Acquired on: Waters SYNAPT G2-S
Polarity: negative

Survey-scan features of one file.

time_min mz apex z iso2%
13.98 557.699 4.5e2 - -
13.98 199.887 4.4e2 - -
13.98 484.784 4.3e2 - -
13.98 391.784 4.2e2 - -
13.98 227.895 4.1e2 - -
13.98 144.943 3.9e2 - -
13.98 655.675 3.9e2 - -
13.98 447.773 3.7e2 - -
13.98 654.672 3.7e2 - -
13.98 346.838 3.6e2 - -
13.98 125.899 3.2e2 - -
13.98 677.697 2.4e2 - -
14.00 310.855 6.3e2 - -
14.00 252.828 5.9e2 - -
14.00 557.686 5.6e2 - -
14.00 488.764 5.1e2 - -
14.00 350.859 5.0e2 - -
14.00 447.735 4.5e2 - -
14.00 564.697 4.2e2 - -
14.00 339.840 4.1e2 - -
14.03 276.859 5.7e2 - -
14.03 421.797 5.2e2 - -
14.03 527.720 3.9e2 - -
14.05 208.935 6.6e2 - -
14.05 337.875 6.5e2 - -
14.05 369.842 6.0e2 - -
14.05 498.789 5.4e2 - -
14.05 189.866 5.3e2 - -
14.05 246.864 4.9e2 - -
14.05 357.828 4.8e2 - -
14.05 428.760 4.3e2 - -
14.05 608.667 3.7e2 - -
14.07 479.710 5.8e2 - -
14.07 247.892 5.1e2 - -
14.07 129.976 5.1e2 - -
14.07 441.767 3.4e2 - -
14.07 741.587 2.4e2 - -
14.10 295.830 5.6e2 - -
14.10 245.801 5.1e2 - -
14.10 462.742 5.1e2 - -
14.10 539.712 5.1e2 - -
14.10 266.829 5.0e2 - -
14.10 439.753 5.0e2 - -
14.10 495.707 3.9e2 - -
14.10 309.838 3.7e2 - -
14.10 615.712 3.5e2 - -
14.10 221.876 3.5e2 - -
14.10 427.753 3.2e2 - -
14.12 232.830 5.2e2 - -
14.12 362.790 3.8e2 - -
14.12 219.864 3.4e2 - -
14.12 171.877 3.4e2 - -
14.12 496.705 2.8e2 - -
14.12 471.720 2.6e2 - -
14.12 192.910 2.6e2 - -
14.14 284.802 5.6e2 - -
14.14 100.933 5.4e2 - -
14.14 496.717 5.2e2 - -
14.14 414.754 5.1e2 - -
14.14 126.881 4.7e2 - -
14.14 498.712 2.9e2 - -
14.16 343.805 6.2e2 - -
14.16 148.899 5.5e2 - -
14.16 346.804 5.3e2 - -
14.16 164.836 4.9e2 - -
14.16 209.833 4.4e2 - -
14.16 231.931 4.3e2 - -
14.16 257.818 4.2e2 - -
14.16 365.884 4.0e2 - -
14.16 253.837 4.0e2 - -
14.16 174.863 3.6e2 - -
14.18 163.845 6.2e2 - -
14.18 392.847 3.9e2 - -
14.18 495.738 3.9e2 - -
14.18 296.829 3.5e2 - -
14.18 166.866 2.7e2 - -
14.18 251.822 2.6e2 - -
14.20 161.849 6.3e2 - -
14.20 200.882 6.1e2 - -
14.20 187.880 5.9e2 - -
14.20 221.837 5.7e2 - -
14.20 388.800 5.6e2 - -
14.20 433.738 5.6e2 - -
14.20 271.875 5.5e2 - -
14.20 460.732 4.7e2 - -
14.24 433.743 5.2e2 - -
14.24 496.742 3.8e2 - -
14.24 430.803 2.9e2 - -
14.27 389.813 5.0e2 - -
14.27 476.803 4.7e2 - -
14.27 196.913 4.2e2 - -
14.27 476.816 3.3e2 - -
14.29 329.837 4.6e2 - -
14.29 304.868 4.6e2 - -
14.29 241.899 4.3e2 - -
14.29 391.804 4.2e2 - -
14.29 308.858 4.1e2 - -
14.29 307.889 3.7e2 - -
14.29 393.785 3.7e2 - -
14.29 463.768 3.7e2 - -
14.29 363.814 2.9e2 - -
14.29 461.772 2.9e2 - -
14.29 152.923 2.8e2 - -
14.29 321.857 2.8e2 - -
14.29 249.833 2.4e2 - -
14.31 362.816 6.2e2 - -
14.31 389.807 4.9e2 - -
14.31 456.790 4.4e2 - -
14.31 178.977 4.2e2 - -
14.31 473.759 3.0e2 - -
14.33 200.880 4.6e2 - -
14.33 408.812 4.4e2 - -
14.33 233.857 4.2e2 - -
14.33 507.773 3.5e2 - -
14.33 129.936 3.2e2 - -
14.35 346.838 5.0e2 - -
14.35 524.744 4.5e2 - -
14.35 556.759 3.0e2 - -
14.35 523.771 2.8e2 - -
14.35 99.945 2.2e2 - -
14.35 313.827 2.1e2 - -
14.35 353.856 2.1e2 - -
14.37 287.890 4.9e2 - -
14.37 134.894 2.8e2 - -
14.37 388.875 2.4e2 - -
14.39 401.834 4.3e2 - -
14.39 339.837 3.4e2 - -
14.39 210.949 2.8e2 - -
14.39 437.847 2.8e2 - -
14.39 297.900 2.7e2 - -
14.39 479.741 2.4e2 - -
14.39 416.843 2.3e2 - -
14.41 401.804 3.9e2 - -
14.41 338.862 3.4e2 - -
14.41 303.861 2.8e2 - -
14.41 118.927 2.7e2 - -
14.43 346.843 6.4e2 - -
14.43 268.869 4.9e2 - -
14.43 438.784 4.2e2 - -
14.43 362.821 3.6e2 - -
14.43 414.826 3.5e2 - -
14.43 272.883 3.4e2 - -
14.43 308.862 3.2e2 - -
14.43 397.858 3.0e2 - -
14.43 392.847 2.8e2 - -
14.43 677.652 2.3e2 - -
14.45 379.784 3.4e2 - -
14.45 203.904 2.9e2 - -
14.47 245.859 5.9e2 - -
14.47 702.656 1.6e2 - -
14.49 323.854 5.9e2 - -
14.49 391.842 5.3e2 - -
14.49 486.785 4.1e2 - -
14.49 237.911 3.8e2 - -
14.49 463.737 2.7e2 - -
14.49 525.788 1.9e2 - -
14.51 190.875 2.3e2 - -
14.53 359.869 4.9e2 - -
14.53 479.780 3.8e2 - -
14.53 429.802 3.2e2 - -
14.53 407.847 2.6e2 - -
14.53 439.781 1.8e2 - -
14.55 407.816 3.6e2 - -
14.55 427.857 3.1e2 - -
14.55 511.748 2.8e2 - -
14.55 340.855 2.4e2 - -
14.55 388.875 2.4e2 - -
14.58 356.838 4.2e2 - -
14.58 221.838 3.3e2 - -
14.58 228.894 3.0e2 - -
14.58 391.849 2.4e2 - -
14.60 237.905 3.1e2 - -
14.60 213.903 2.8e2 - -
14.60 456.789 2.5e2 - -
14.60 246.887 2.2e2 - -
14.60 527.814 1.9e2 - -
14.62 278.854 5.7e2 - -
14.62 365.885 3.3e2 - -
14.62 336.853 2.8e2 - -
14.66 381.833 3.0e2 - -
14.68 241.885 4.9e2 - -
14.68 186.928 4.6e2 - -
14.68 304.919 4.2e2 - -
14.68 185.883 2.1e2 - -
14.69 556.751 3.2e2 - -
14.69 354.831 2.0e2 - -
14.69 492.775 1.6e2 - -
14.71 470.818 3.7e2 - -
14.71 340.866 3.1e2 - -
14.71 391.823 1.3e2 - -
14.73 576.755 3.4e2 - -
14.73 295.833 3.1e2 - -
14.73 341.866 2.5e2 - -
14.73 332.860 2.1e2 - -
14.73 424.785 1.8e2 - -
14.75 258.919 3.0e2 - -
14.75 168.890 2.9e2 - -
14.75 460.839 2.8e2 - -
14.75 192.911 2.8e2 - -
14.75 237.908 2.5e2 - -
